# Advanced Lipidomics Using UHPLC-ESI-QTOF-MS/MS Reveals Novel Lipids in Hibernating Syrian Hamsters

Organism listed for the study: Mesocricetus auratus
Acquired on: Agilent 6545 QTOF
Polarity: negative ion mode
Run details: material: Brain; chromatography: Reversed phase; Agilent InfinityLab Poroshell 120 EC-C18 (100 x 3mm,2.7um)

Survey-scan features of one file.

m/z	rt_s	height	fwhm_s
696.408	146	4.9e2	5
710.422	147	7.8e2	4
606.342	147	5.4e2	11
443.301	147	1.5e3	4
523.327	147	8.5e2	4
395.281	147	6.0e2	6
635.340	147	5.2e2	4
325.238	147	5.3e2	2
411.290	148	1.7e3	4
578.346	148	6.0e2	5
305.021	148	6.4e2	2
580.332	149	7.8e2	8
473.321	149	6.2e2	2
648.351	150	8.9e2	5
499.327	150	7.5e2	10
405.287	150	6.7e2	3
616.283	150	5.3e2	3
401.341	150	5.2e2	6
433.296	150	1.1e3	4
421.295	150	5.7e2	11
579.330	151	2.2e3	4
380.280	151	1.9e3	5
323.259	151	1.1e3	6
356.280	151	2.3e3	4
431.313	151	5.5e2	5
692.449	151	9.9e2	4
534.281	151	9.0e2	5
534.319	151	6.5e2	4
296.259	151	5.5e2	2
473.283	151	2.4e3	3
419.316	151	1.0e3	6
535.302	151	7.4e2	3
670.391	151	6.6e2	6
429.287	152	2.5e3	5
652.381	152	7.9e2	8
654.362	153	1.9e3	4
638.365	153	7.2e2	10
373.271	153	7.2e2	5
676.343	153	6.6e2	4
652.345	153	6.0e2	9
531.270	153	5.6e2	4
684.408	153	5.0e2	5
769.378	154	9.3e2	5
409.297	154	7.0e2	16
690.357	154	5.3e2	4
668.376	155	1.5e3	5
680.342	155	1.0e3	7
101.061	155	5.6e2	14
580.360	155	3.6e3	5
463.282	155	2.7e3	4
412.343	155	1.3e3	4
593.345	155	1.1e3	4
480.309	155	9.5e2	5
650.366	155	9.1e2	10
543.354	155	8.5e2	6
341.269	155	7.9e2	6
496.342	155	6.9e2	3
604.359	155	6.1e2	6
383.291	155	4.9e2	10
428.338	155	9.7e2	8
491.238	155	7.1e2	5
549.341	155	6.4e2	3
536.299	155	6.0e2	6
636.350	156	3.4e3	5
339.253	156	2.4e3	6
718.353	156	1.6e3	5
568.324	156	1.4e3	5
518.290	156	9.0e2	6
800.354	156	6.7e2	4
425.327	156	5.9e2	4
622.372	157	2.1e3	5
319.229	157	1.3e3	8
730.510	157	1.1e3	3
682.360	157	5.1e2	15
371.280	158	6.1e2	8
587.339	158	5.4e2	5
658.332	158	5.1e2	6
489.304	159	1.4e3	4
557.299	159	6.6e2	3
490.301	159	5.9e2	3
506.298	159	5.4e2	7
525.342	159	5.2e2	20
323.259	160	1.0e3	8
327.290	160	8.2e2	4
349.236	160	8.1e2	4
582.341	160	8.1e2	6
172.998	160	5.8e2	17
636.387	161	3.5e3	4
321.245	161	1.7e3	5
499.342	161	1.2e3	7
417.300	161	8.2e2	14
550.315	161	7.9e2	7
410.326	161	7.2e2	6
718.391	161	6.6e2	6
638.332	161	5.9e2	4
560.296	162	3.5e3	5
419.316	162	2.1e3	5
534.281	162	1.8e3	5
642.299	162	1.7e3	5
455.301	162	1.1e3	5
504.309	162	7.3e2	5
413.297	162	6.2e2	4
648.388	162	6.1e2	4
586.290	162	5.5e2	5
576.269	162	5.2e2	4
449.326	163	3.4e3	4
616.284	163	9.6e2	4
431.303	163	8.9e2	5
724.302	163	7.1e2	5
327.253	163	6.1e2	7
369.263	163	8.4e2	4
292.202	163	4.9e2	17
389.302	163	8.3e2	4
345.270	163	7.7e2	3
344.279	163	5.2e2	2
354.301	164	1.3e3	4
269.248	164	1.0e3	19
528.310	164	9.3e2	4
405.286	164	5.4e2	2
413.300	165	5.4e2	4
394.904	165	4.9e2	25
396.901	165	5.3e2	16
399.270	165	1.4e3	97
351.289	165	5.6e2	8
632.356	165	5.0e2	4
369.300	166	1.6e3	6
662.365	166	1.4e3	4
353.269	166	9.1e2	3
744.366	166	5.8e2	5
325.274	167	1.7e3	9
131.034	167	5.8e2	32
602.307	167	3.3e3	4
491.337	167	1.3e3	6
729.383	167	1.1e3	5
587.335	167	1.1e3	3
407.257	167	9.6e2	4
480.321	167	6.1e2	7
664.379	167	5.8e2	8
766.312	167	5.3e2	3
616.322	167	2.3e3	5
515.321	167	1.1e3	7
698.327	167	9.7e2	5
305.248	167	8.9e2	3
684.310	167	7.3e2	5
382.295	167	6.3e2	8
437.266	167	5.3e2	3
353.305	167	5.3e2	3
676.382	167	5.1e2	10
621.374	168	8.4e2	3
514.323	168	8.2e2	10
697.358	168	7.7e2	6
532.312	168	7.4e2	5
638.363	168	6.1e2	5
418.296	168	5.6e2	4
145.050	168	5.1e2	23
115.920	168	4.9e2	6
608.320	169	1.9e3	6
349.236	169	9.3e2	6
416.300	169	7.9e2	4
472.337	169	5.3e2	11
433.292	169	5.0e2	4
640.346	170	3.0e3	5
630.301	170	1.0e3	4
401.302	171	2.3e3	7
489.277	171	9.0e2	3
381.263	171	5.6e2	12
433.331	171	1.4e3	8
609.325	171	7.6e2	5
451.331	171	7.6e2	18
607.326	171	5.0e2	2
323.259	172	1.8e3	7
620.357	172	9.4e2	6
506.288	172	6.8e2	3
714.514	172	6.2e2	2
560.297	172	2.4e3	4
642.298	172	1.3e3	5
564.330	172	6.4e2	8
402.305	172	6.0e2	5
387.277	172	6.6e2	6
621.342	173	1.2e3	5
622.342	173	9.9e2	4
424.314	173	7.6e2	17
110.007	173	6.2e2	42
628.283	173	5.0e2	6
546.280	174	1.4e3	6
329.248	174	1.2e3	5
389.296	174	1.1e3	7
710.286	174	6.1e2	7
468.282	174	5.3e2	17
606.340	174	5.0e2	9
481.318	174	4.9e2	27
341.305	176	1.5e3	5
433.272	176	1.5e3	4
340.203	176	6.7e2	31
678.435	176	6.0e2	5
534.319	177	2.1e3	5
602.346	177	6.8e2	4
340.285	177	6.8e2	3
525.353	178	1.2e3	4
371.290	178	5.7e2	5
